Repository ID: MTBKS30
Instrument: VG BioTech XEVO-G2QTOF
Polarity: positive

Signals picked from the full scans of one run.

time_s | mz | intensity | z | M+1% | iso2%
5 | 158.003 | 4.4e2 | - | - | -
7 | 182.985 | 6.5e2 | - | - | -
9 | 186.956 | 9.3e2 | - | - | -
13 | 113.963 | 5.8e2 | - | - | -
14 | 113.964 | 5.4e2 | - | - | -
14 | 182.986 | 5.1e2 | - | - | -
15 | 118.942 | 4.7e2 | - | - | -
15 | 186.957 | 9.5e2 | - | - | -
18 | 143.959 | 4.6e2 | - | - | -
20 | 182.985 | 6.5e2 | - | - | -
23 | 163.941 | 4.8e2 | - | - | -
24 | 143.957 | 4.4e2 | - | - | -
25 | 158.003 | 5.7e2 | - | - | -
26 | 186.956 | 1.0e3 | - | - | -
30 | 113.966 | 4.7e2 | - | - | -
35 | 159.969 | 4.5e2 | - | - | -
36 | 135.945 | 7.3e2 | - | - | -
36 | 113.963 | 5.3e2 | - | - | -
36 | 158.002 | 4.6e2 | - | - | -
37 | 182.985 | 5.9e2 | - | - | -
38 | 118.942 | 4.3e2 | - | - | -
39 | 186.956 | 8.3e2 | - | - | -
39 | 143.958 | 5.4e2 | - | - | -
40 | 128.949 | 6.6e2 | - | - | -
40 | 182.984 | 5.4e2 | - | - | -
41 | 135.945 | 6.5e2 | - | - | -
43 | 639.879 | 7.4e2 | - | - | -
43 | 526.913 | 5.2e2 | - | - | -
43 | 220.979 | 5.8e2 | - | - | -
43 | 68.985 | 5.3e2 | - | - | -
44 | 496.918 | 5.0e2 | - | - | -
44 | 296.945 | 1.1e3 | - | - | -
44 | 386.923 | 7.5e2 | 1 | 38 | -
44 | 643.890 | 6.8e2 | - | - | -
44 | 453.898 | 4.8e2 | - | - | -
44 | 100.023 | 5.2e2 | - | - | -
44 | 243.006 | 4.6e2 | - | - | -
44 | 641.867 | 1.1e3 | - | - | -
44 | 413.922 | 9.0e2 | - | - | -
44 | 497.901 | 5.8e2 | - | - | -
44 | 613.881 | 5.3e2 | - | - | -
44 | 356.933 | 6.0e2 | - | - | -
44 | 316.954 | 5.5e2 | - | - | -
44 | 452.910 | 7.1e2 | 1 | 41 | -
44 | 106.004 | 6.3e2 | - | - | -
44 | 868.831 | 6.1e2 | - | - | -
45 | 287.961 | 6.8e2 | - | - | -
45 | 271.951 | 5.4e2 | - | - | -
45 | 644.881 | 7.1e2 | - | - | -
45 | 527.904 | 8.3e2 | - | - | -
45 | 240.957 | 6.1e2 | - | - | -
45 | 499.902 | 5.1e2 | - | - | -
45 | 525.908 | 1.0e3 | - | - | -
45 | 538.886 | 5.4e2 | - | - | -
45 | 498.913 | 1.1e3 | - | - | -
45 | 468.913 | 7.9e2 | - | - | -
45 | 755.864 | 6.7e2 | - | - | -
45 | 499.911 | 5.9e2 | - | - | -
45 | 697.880 | 5.8e2 | - | - | -
45 | 316.950 | 6.0e2 | - | - | -
45 | 113.008 | 5.8e2 | - | - | -
45 | 220.982 | 1.2e3 | - | - | -
45 | 185.961 | 8.8e2 | - | - | -
45 | 66.019 | 7.5e2 | - | - | -
45 | 356.928 | 6.0e2 | - | - | -
45 | 812.851 | 5.2e2 | 2 | 50 | -
45 | 160.994 | 4.6e2 | - | - | -
45 | 265.016 | 1.2e3 | - | - | -
45 | 356.933 | 9.9e2 | - | - | -
45 | 314.954 | 9.6e2 | - | - | -
45 | 288.955 | 8.2e2 | 1 | 30 | -
45 | 297.944 | 6.6e2 | - | - | -
45 | 614.891 | 6.5e2 | - | - | -
45 | 113.010 | 6.5e2 | - | - | -
45 | 840.852 | 5.1e2 | - | - | -
45 | 586.898 | 5.0e2 | - | - | -
45 | 611.907 | 4.6e2 | - | - | -
45 | 116.985 | 1.2e3 | - | - | -
45 | 582.898 | 1.2e3 | - | - | -
45 | 240.951 | 7.8e2 | - | - | -
45 | 696.876 | 5.3e2 | - | - | -
45 | 272.945 | 5.1e2 | - | - | -
45 | 984.824 | 4.8e2 | - | - | -
45 | 841.857 | 4.5e2 | - | - | -
46 | 498.909 | 1.0e3 | - | - | -
46 | 528.907 | 6.1e2 | - | - | -
46 | 726.869 | 5.9e2 | - | - | -
46 | 134.996 | 1.4e3 | - | - | -
46 | 411.925 | 1.4e3 | - | - | -
46 | 496.909 | 1.2e3 | - | - | -
46 | 611.890 | 1.2e3 | - | - | -
46 | 243.997 | 1.1e3 | - | - | -
46 | 870.848 | 7.3e2 | - | - | -
46 | 756.864 | 5.8e2 | - | - | -
46 | 83.038 | 4.7e2 | - | - | -
46 | 452.902 | 1.4e3 | 1 | 34 | -
46 | 354.934 | 1.3e3 | - | - | -
46 | 451.905 | 9.9e2 | - | - | -
46 | 868.847 | 9.4e2 | - | - | -
46 | 413.870 | 6.5e2 | - | - | -
46 | 755.856 | 6.0e2 | - | - | -
46 | 753.867 | 5.9e2 | - | - | -
46 | 855.848 | 5.3e2 | - | - | -
46 | 538.893 | 5.2e2 | - | - | -
46 | 74.032 | 4.7e2 | - | - | -
46 | 263.933 | 4.6e2 | - | - | -
46 | 133.999 | 1.3e3 | - | - | -
46 | 610.890 | 1.2e3 | - | - | -
46 | 698.874 | 6.5e2 | - | - | -
46 | 586.892 | 6.4e2 | - | - | -
46 | 528.901 | 5.8e2 | - | - | -
46 | 74.531 | 4.3e2 | - | - | -
46 | 82.537 | 1.2e3 | - | - | -
46 | 88.990 | 1.1e3 | - | - | -
46 | 585.894 | 8.1e2 | - | - | -
46 | 470.912 | 6.7e2 | - | - | -
46 | 698.887 | 5.8e2 | - | - | -
46 | 82.014 | 1.3e3 | - | - | -
46 | 525.905 | 1.3e3 | - | - | -
46 | 613.885 | 7.6e2 | 1 | 51 | -
46 | 107.001 | 6.7e2 | - | - | -
46 | 644.871 | 5.1e2 | - | - | -
46 | 854.853 | 4.7e2 | 2 | 78 | -
46 | 500.910 | 4.5e2 | - | - | -
46 | 267.016 | 4.5e2 | - | - | -
46 | 752.869 | 4.3e2 | - | - | -
46 | 583.894 | 1.4e3 | - | - | -
46 | 386.926 | 1.3e3 | - | - | -
46 | 94.045 | 1.2e3 | - | - | -
46 | 87.994 | 8.6e2 | - | - | -
46 | 754.858 | 7.5e2 | - | - | -
46 | 355.937 | 6.6e2 | - | - | -
46 | 839.861 | 4.4e2 | 1 | 84 | -
46 | 68.982 | 1.3e3 | - | - | -
46 | 288.959 | 8.6e2 | - | - | -
46 | 355.934 | 6.2e2 | - | - | -
46 | 469.914 | 5.4e2 | - | - | -
47 | 227.982 | 7.2e2 | - | - | -
47 | 228.969 | 6.4e2 | - | - | -
47 | 583.395 | 5.2e2 | - | - | -
47 | 453.906 | 7.0e2 | - | - | -
47 | 240.953 | 6.3e2 | - | - | -
47 | 297.940 | 5.1e2 | - | - | -
47 | 870.343 | 5.0e2 | - | - | -
47 | 855.836 | 4.3e2 | - | - | -
47 | 243.001 | 8.3e2 | - | - | -
47 | 450.892 | 5.1e2 | - | - | -
47 | 316.950 | 4.9e2 | - | - | -
47 | 198.940 | 4.4e2 | - | - | -
47 | 100.024 | 4.4e2 | - | - | -
47 | 265.016 | 9.8e2 | - | - | -
47 | 497.910 | 7.7e2 | - | - | -
47 | 868.834 | 5.7e2 | 2 | 68 | -
47 | 287.959 | 5.4e2 | - | - | -
47 | 220.986 | 5.0e2 | - | - | -
47 | 468.918 | 7.3e2 | - | - | -
47 | 526.902 | 8.3e2 | - | - | -
47 | 582.894 | 8.4e2 | - | - | -
47 | 234.180 | 1.1e3 | - | - | -
48 | 145.170 | 1.2e3 | - | - | -
48 | 434.844 | 9.7e2 | 1 | 32 | 74
48 | 602.775 | 9.8e2 | 1 | 33 | -
48 | 324.865 | 1.1e3 | - | - | -
48 | 434.849 | 1.0e3 | 1 | 30 | 69
48 | 656.713 | 1.2e3 | - | - | -
48 | 406.827 | 1.2e3 | - | - | -
48 | 742.669 | 6.3e2 | - | - | -
48 | 740.687 | 5.6e2 | 1 | 30 | -
48 | 574.735 | 4.7e2 | - | - | -
48 | 572.753 | 1.4e3 | - | - | -
48 | 656.724 | 1.0e3 | - | - | -
48 | 574.754 | 6.5e2 | - | - | -
48 | 910.592 | 6.0e2 | - | - | -
48 | 908.604 | 4.3e2 | 1 | 69 | -
49 | 824.635 | 5.3e2 | 1 | 30 | 87
49 | 658.709 | 7.9e2 | - | - | -
49 | 189.157 | 5.2e2 | - | - | -
49 | 189.160 | 7.8e2 | - | - | -
49 | 740.671 | 5.0e2 | - | - | -
49 | 796.612 | 7.6e2 | - | - | -
49 | 376.809 | 6.6e2 | - | - | -
49 | 210.882 | 6.2e2 | - | - | -
49 | 1006.526 | 5.6e2 | - | - | -
49 | 878.578 | 1.0e3 | - | - | -
49 | 1300.382 | 5.8e2 | 1 | 46 | -
49 | 966.548 | 5.5e2 | - | - | -
49 | 1384.354 | 4.3e2 | - | - | -
49 | 710.655 | 1.4e3 | - | - | -
49 | 962.541 | 1.3e3 | 1 | 47 | 99
49 | 712.651 | 1.0e3 | - | - | -
49 | 1046.501 | 6.3e2 | 1 | 81 | -
49 | 882.569 | 4.8e2 | - | - | -
49 | 1007.510 | 4.4e2 | 1 | 94 | -
49 | 1132.454 | 9.8e2 | 1 | 58 | 53
49 | 921.552 | 6.8e2 | 1 | 40 | 44
49 | 1005.528 | 6.7e2 | - | - | -
49 | 1130.461 | 5.3e2 | 1 | 66 | -
49 | 1049.497 | 4.8e2 | 1 | 92 | 62
49 | 1470.280 | 4.4e2 | - | - | -
49 | 628.693 | 1.1e3 | - | - | -
